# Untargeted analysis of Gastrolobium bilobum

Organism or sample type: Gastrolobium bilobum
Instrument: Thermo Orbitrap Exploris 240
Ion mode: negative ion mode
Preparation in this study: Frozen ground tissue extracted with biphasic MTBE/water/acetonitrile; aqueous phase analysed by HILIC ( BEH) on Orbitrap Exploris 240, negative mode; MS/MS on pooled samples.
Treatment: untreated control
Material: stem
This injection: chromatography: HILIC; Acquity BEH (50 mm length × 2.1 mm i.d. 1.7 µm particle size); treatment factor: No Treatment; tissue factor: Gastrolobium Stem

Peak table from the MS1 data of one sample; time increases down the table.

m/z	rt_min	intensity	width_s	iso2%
403.2817	0.18	1.4e5	1	-
385.2959	0.18	1.4e5	1	-
455.2637	0.18	1.2e5	1	-
297.2072	0.18	1.1e5	1	-
347.2440	0.18	1.1e5	1	-
167.8367	0.18	9.1e4	2	-
302.0881	0.18	8.3e4	1	-
313.1655	0.18	8.0e4	3	-
387.2872	0.18	6.0e4	1	-
307.1553	0.18	5.8e4	1	-
482.2831	0.18	5.7e4	1	-
411.3481	0.18	5.4e4	1	-
285.2437	0.18	5.2e4	1	-
138.0197	0.19	5.8e5	1	-
412.3068	0.19	5.0e5	1	-
295.1551	0.19	4.6e5	1	-
165.0305	0.19	3.7e5	1	-
501.2690	0.19	3.3e5	1	-
311.1501	0.19	2.2e5	1	-
283.1915	0.19	2.0e5	1	-
435.2505	0.19	1.7e5	1	-
385.2347	0.19	1.7e5	1	-
269.1760	0.19	1.4e5	1	-
341.1610	0.19	1.3e5	1	-
404.2408	0.19	1.2e5	1	-
311.1866	0.19	1.0e5	2	-
391.2005	0.19	9.2e4	1	-
295.1186	0.19	8.4e4	1	-
297.1707	0.19	8.0e4	2	-
376.1877	0.19	6.6e4	1	-
371.1530	0.19	6.1e4	1	-
185.9474	0.19	5.3e4	3	-
430.2270	0.19	5.6e5	1	-
238.0722	0.19	3.2e5	1	-
271.2280	0.19	2.8e5	1	-
403.2082	0.19	2.4e5	1	32
518.2589	0.19	1.7e5	1	-
394.2193	0.19	1.7e5	1	-
377.2301	0.19	1.4e5	1	-
492.2929	0.19	1.1e5	1	-
281.1760	0.19	8.5e4	2	-
425.3277	0.19	8.3e4	1	-
321.1368	0.19	8.2e4	1	-
171.8315	0.19	7.1e4	1	-
197.0204	0.19	6.7e4	1	-
419.3015	0.19	6.1e4	1	-
417.2604	0.19	5.9e4	1	-
245.0667	0.19	5.4e4	1	-
297.1348	0.19	4.9e4	1	-
182.0459	0.19	4.8e4	1	-
416.2055	0.19	4.7e4	1	-
257.2121	0.19	4.5e4	1	-
446.2513	0.19	4.5e4	1	-
418.2197	0.19	3.6e5	1	-
240.1606	0.19	2.8e5	1	-
121.0295	0.19	2.7e5	1	-
179.0098	0.19	2.1e5	1	-
449.3237	0.19	1.8e5	1	-
325.2021	0.19	1.3e5	2	-
432.3333	0.19	1.2e5	1	-
434.2150	0.19	1.1e5	1	-
401.2299	0.19	1.1e5	1	-
401.2659	0.19	9.6e4	1	-
169.0506	0.19	8.0e4	1	-
349.8674	0.19	8.0e4	2	-
210.0772	0.19	7.7e4	1	-
307.0799	0.19	6.0e4	1	-
353.1970	0.19	5.6e4	1	-
433.3281	0.19	4.3e5	1	-
320.1828	0.19	3.4e5	1	-
274.1772	0.19	3.3e5	1	-
416.3383	0.19	3.0e5	1	-
267.0663	0.19	2.8e5	1	-
299.1500	0.19	2.2e5	1	-
449.2792	0.19	2.2e5	1	36
310.1541	0.19	2.2e5	1	-
209.1547	0.19	2.0e5	1	-
200.1041	0.19	1.9e5	1	-
499.1717	0.19	1.7e5	1	-
345.0615	0.19	1.5e5	1	-
406.3090	0.19	1.0e5	1	-
169.8340	0.19	9.9e4	2	-
241.0390	0.19	8.9e4	1	-
400.1975	0.19	8.3e4	1	-
312.1522	0.19	8.2e4	1	-
154.9986	0.19	7.8e4	1	-
259.1188	0.19	6.6e4	1	-
257.1395	0.19	5.5e4	1	-
101.9415	0.19	5.4e4	3	-
165.0557	0.20	4.6e5	1	-
447.3074	0.20	4.2e5	2	-
463.3025	0.20	2.3e5	1	-
378.0468	0.20	2.2e5	1	-
356.1712	0.20	1.7e5	1	-
255.1601	0.20	1.4e5	1	-
446.3125	0.20	1.4e5	1	-
380.1787	0.20	9.9e4	1	-
316.1400	0.20	9.8e4	1	-
427.2449	0.20	9.6e4	1	-
287.0444	0.20	9.5e4	1	-
